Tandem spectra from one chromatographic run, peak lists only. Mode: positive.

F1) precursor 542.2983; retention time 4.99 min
180.0651=137 | 199.1390=250 | 200.1484=151 | 219.1511=675 | 247.1441=500 | 248.1491=205 | 251.1367=328 | 252.1539=173 | 266.1001=165 | 279.1335=996 | 299.1401=999 | 301.0894=153 | 307.1339=183 | 327.1297=789 | 328.1393=307 | 334.1464=177 | 368.6844=150 | 531.2697=182

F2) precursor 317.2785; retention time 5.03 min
182.9830=47 | 217.8620=140 | 227.0170=105 | 245.0627=107 | 245.1128=169 | 256.2266=999 | 257.2296=199 | 266.2459=171 | 280.9151=137 | 315.2584=133

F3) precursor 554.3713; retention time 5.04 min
191.1497=100 | 217.0852=112 | 219.1056=119 | 219.1456=111 | 226.0239=110 | 236.1497=999 | 289.1942=149 | 331.1974=222 | 359.0550=119 | 363.0273=106 | 449.6679=136 | 478.9420=104 | 504.3328=401 | 505.3367=396 | 522.3386=743 | 523.3486=120 | 524.3282=178 | 541.3021=106

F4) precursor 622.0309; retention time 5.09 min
295.1896=153 | 322.1643=161 | 380.2168=188 | 438.2303=166 | 473.9351=173 | 476.2473=203 | 478.2768=160 | 493.0046=146 | 515.3017=160 | 527.2933=180 | 540.0071=331 | 541.0189=148 | 557.0322=168 | 584.3599=166 | 590.2867=196 | 602.3480=884 | 603.3563=673 | 622.0286=999

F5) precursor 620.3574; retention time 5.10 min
198.0166=331 | 223.1525=244 | 227.1491=265 | 280.9861=247 | 368.0128=265 | 368.8548=274 | 409.1727=259 | 417.2241=259 | 440.2527=250 | 476.2596=605 | 488.2282=253 | 504.1083=262 | 506.9597=355 | 525.1140=247 | 541.0316=298 | 549.3194=238 | 602.3477=999 | 603.3394=385

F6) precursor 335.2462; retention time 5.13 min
194.9181=72 | 236.2041=73 | 238.2161=999 | 238.9229=62 | 239.2181=246 | 240.2240=137 | 266.9708=62 | 274.1882=52 | 275.1960=88 | 291.0415=62 | 291.1296=36 | 299.0427=50 | 306.9612=70 | 307.1628=80 | 319.1434=60 | 319.1816=72

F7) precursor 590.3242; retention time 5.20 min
247.1433=153 | 278.9635=108 | 291.1183=117 | 291.1901=115 | 291.9844=133 | 292.1694=122 | 306.1450=118 | 354.8432=130 | 363.0247=109 | 367.1503=144 | 390.8872=141 | 417.2151=999 | 418.2185=172 | 418.2557=156 | 419.2103=109 | 474.2363=198 | 513.2764=163 | 564.3488=108

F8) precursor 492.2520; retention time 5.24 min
190.1219=199 | 191.1242=46 | 203.1226=48 | 221.1255=42 | 233.0938=46 | 244.0980=61 | 259.0007=47 | 277.1578=47 | 344.9798=49 | 351.6542=38 | 419.2314=39 | 433.2127=424 | 433.2733=38 | 434.2142=143 | 464.2481=166 | 465.2674=63 | 476.2696=43 | 492.2508=999

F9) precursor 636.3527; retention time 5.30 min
184.1139=40 | 210.0896=37 | 212.1064=46 | 226.1237=36 | 268.1330=39 | 286.1428=999 | 287.1464=166 | 426.2437=113 | 472.2474=113 | 473.2581=40 | 496.2870=36 | 497.2930=25 | 502.2959=30 | 542.2887=94 | 543.2950=37 | 560.3005=331 | 561.3060=131 | 572.3386=30

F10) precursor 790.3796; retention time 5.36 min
185.1004=45 | 197.0916=51 | 267.1240=327 | 268.1280=95 | 281.0985=62 | 349.1802=46 | 387.1789=522 | 388.1864=220 | 394.1555=47 | 404.2098=78 | 409.1600=999 | 429.2246=45 | 461.0277=54 | 504.0969=54 | 623.1337=61 | 638.0746=51 | 643.3988=61 | 712.8892=47

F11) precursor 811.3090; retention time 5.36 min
271.0577=48 | 341.2454=46 | 409.1609=122 | 410.0521=52 | 410.1560=121 | 425.1373=999 | 426.1342=136 | 427.1449=139 | 485.5774=59 | 539.1357=42 | 542.1351=52 | 543.2152=50 | 550.5079=42 | 550.5630=46 | 571.0685=60 | 653.0816=41 | 705.1033=52 | 710.2301=42

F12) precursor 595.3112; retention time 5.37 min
190.0842=141 | 204.1014=635 | 205.0828=138 | 219.1488=650 | 222.1145=582 | 223.1252=152 | 247.1422=419 | 321.1832=599 | 322.1882=220 | 331.1571=111 | 349.1788=430 | 351.1691=973 | 352.1717=230 | 379.1650=999 | 380.1626=185 | 397.1742=178 | 409.1613=256 | 478.2296=269

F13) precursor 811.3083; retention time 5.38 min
235.0977=99 | 290.0833=92 | 409.1584=230 | 425.1358=999 | 426.1419=335 | 427.1475=168 | 509.6161=93 | 524.1437=79 | 534.2900=115 | 584.1539=78 | 602.6890=138 | 617.2857=137 | 631.1251=118 | 658.7543=79 | 660.3667=108 | 671.0335=85 | 681.9540=77 | 706.9767=87

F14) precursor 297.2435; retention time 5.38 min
202.8783=138 | 218.9144=113 | 230.8599=110 | 237.1129=40 | 240.2318=999 | 242.8837=53 | 245.8766=128 | 292.9143=76

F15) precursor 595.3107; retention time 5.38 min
189.0764=171 | 193.0815=156 | 204.1017=463 | 205.0911=389 | 219.1519=229 | 222.1135=620 | 247.1461=412 | 303.1709=357 | 321.1790=699 | 322.1831=372 | 349.1719=204 | 351.1695=983 | 352.1760=210 | 379.1639=999 | 380.1660=288 | 409.1549=199 | 478.2265=242 | 479.2328=262

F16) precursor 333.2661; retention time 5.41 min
206.9477=84 | 211.0681=51 | 227.0562=127 | 240.2310=999 | 245.0142=41 | 286.1798=101 | 299.0125=101 | 299.0385=105 | 315.1663=85 | 317.1781=128 | 331.2035=49

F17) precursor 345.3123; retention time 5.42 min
207.0906=122 | 253.1407=76 | 261.0643=128 | 266.0227=51 | 266.2527=464 | 267.2464=172 | 283.1953=110 | 284.2562=999 | 285.2543=267 | 286.2835=105 | 292.9372=99 | 343.1570=134

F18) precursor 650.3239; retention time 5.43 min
181.9630=81 | 197.1403=130 | 251.1033=106 | 271.1533=102 | 299.1147=110 | 306.1509=79 | 337.1142=97 | 345.2028=83 | 349.9912=104 | 398.1581=78 | 426.1927=84 | 487.2433=81 | 537.0080=87 | 592.2892=244 | 593.2801=138 | 632.3007=124 | 647.3520=101 | 650.3225=999

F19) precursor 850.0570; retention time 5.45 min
294.0237=114 | 312.8827=91 | 411.1751=99 | 450.0935=118 | 450.2119=96 | 492.1506=86 | 494.0606=94 | 526.5878=137 | 537.3933=91 | 538.6738=98 | 585.9291=94 | 586.2728=110 | 664.8635=93 | 704.8152=86 | 797.3666=114 | 808.0009=999 | 809.0027=322 | 810.0394=106

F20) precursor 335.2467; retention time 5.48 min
176.9829=54 | 188.1419=101 | 237.9215=65 | 238.2180=426 | 239.2199=78 | 240.2331=125 | 241.2363=82 | 254.8644=78 | 274.1952=999 | 275.1963=212 | 276.0116=69 | 276.1899=294 | 277.1973=100 | 279.2335=87 | 333.0507=50

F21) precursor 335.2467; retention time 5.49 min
188.0551=51 | 210.1844=48 | 214.9381=48 | 231.1040=35 | 238.2183=213 | 239.2191=140 | 240.2290=66 | 241.2480=73 | 247.0363=55 | 269.0774=56 | 274.1921=999 | 275.1932=145 | 276.1928=225 | 295.0488=65 | 314.8087=78 | 315.1450=41 | 333.2133=49

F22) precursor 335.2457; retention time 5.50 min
181.1546=40 | 202.0239=36 | 208.0535=72 | 210.1840=52 | 238.2181=195 | 239.2237=133 | 240.2330=99 | 242.2315=44 | 256.8662=44 | 259.1219=39 | 261.0096=40 | 274.1924=999 | 275.2037=128 | 276.1891=83 | 276.3067=66 | 277.1925=61 | 297.1470=37 | 333.2161=43

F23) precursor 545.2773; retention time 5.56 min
170.8548=97 | 221.1266=100 | 230.9488=129 | 240.9649=100 | 313.1543=94 | 316.9263=104 | 342.9526=111 | 349.9550=116 | 355.2119=108 | 375.1066=97 | 395.4866=99 | 429.0178=112 | 441.1155=127 | 485.9638=121 | 517.2930=92 | 518.2690=138 | 542.2281=112 | 545.2709=999

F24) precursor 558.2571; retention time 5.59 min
174.1276=52 | 210.0752=61 | 284.0975=67 | 322.1454=84 | 364.8977=57 | 393.2262=54 | 414.1907=146 | 417.2136=421 | 418.2225=237 | 436.2513=63 | 478.2736=64 | 481.2065=58 | 495.7838=67 | 499.2345=74 | 500.2609=53 | 501.2365=123 | 542.8217=53 | 558.2575=999

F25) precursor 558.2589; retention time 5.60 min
174.1256=65 | 187.1409=65 | 195.1112=75 | 257.1396=70 | 327.1979=60 | 399.0151=91 | 414.1916=64 | 417.2180=236 | 418.2157=142 | 419.2237=142 | 438.1533=57 | 488.2335=86 | 499.2226=175 | 501.2398=110 | 502.2316=73 | 530.2532=64 | 531.2704=87 | 558.2560=999

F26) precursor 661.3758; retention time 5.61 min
177.0890=383 | 207.0973=999 | 208.0962=247 | 221.0473=127 | 239.1321=261 | 283.1536=593 | 324.8622=164 | 414.0725=173 | 447.0752=128 | 489.8162=146 | 504.2006=176 | 536.2542=207 | 537.1446=131 | 545.8804=268 | 585.1710=178 | 611.9885=162 | 628.0970=146 | 645.0272=146

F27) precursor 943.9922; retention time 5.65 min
194.9985=145 | 208.8129=98 | 319.1876=95 | 406.0545=129 | 461.2595=104 | 493.9077=95 | 599.4882=99 | 615.2077=104 | 626.1287=127 | 633.8803=134 | 679.6931=107 | 682.8460=177 | 785.0671=107 | 795.3450=115 | 831.9427=105 | 836.4045=96 | 878.8818=104 | 943.9902=999

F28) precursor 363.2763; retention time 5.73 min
184.8349=90 | 266.2460=999 | 267.2484=79 | 281.0459=95 | 281.9656=52 | 282.9620=139 | 289.1242=120 | 301.1031=91 | 353.0614=105

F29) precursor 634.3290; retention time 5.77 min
234.1253=47 | 235.1311=28 | 236.1423=47 | 250.1574=23 | 292.1689=40 | 310.1784=86 | 326.1757=77 | 344.1417=999 | 345.1445=234 | 346.1395=281 | 347.1425=27 | 452.2579=80 | 453.2635=31 | 504.2907=75 | 505.2898=29 | 522.2994=85 | 523.2974=37 | 634.3288=51

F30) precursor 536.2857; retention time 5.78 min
174.0546=339 | 199.1468=377 | 200.1753=137 | 219.1473=999 | 220.1557=293 | 232.1040=133 | 247.1442=607 | 275.1154=165 | 290.1508=283 | 310.1575=581 | 321.1186=142 | 344.1655=148 | 346.8065=151 | 370.0631=151 | 402.9946=165 | 437.2109=288 | 447.2221=171 | 481.9408=199

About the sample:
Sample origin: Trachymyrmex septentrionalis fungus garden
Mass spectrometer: maXis
Method: C18 reversed phase, ESI, maXis Q-TOF
Extract: dichloromethane/methanol
Material: fungus garden
Study: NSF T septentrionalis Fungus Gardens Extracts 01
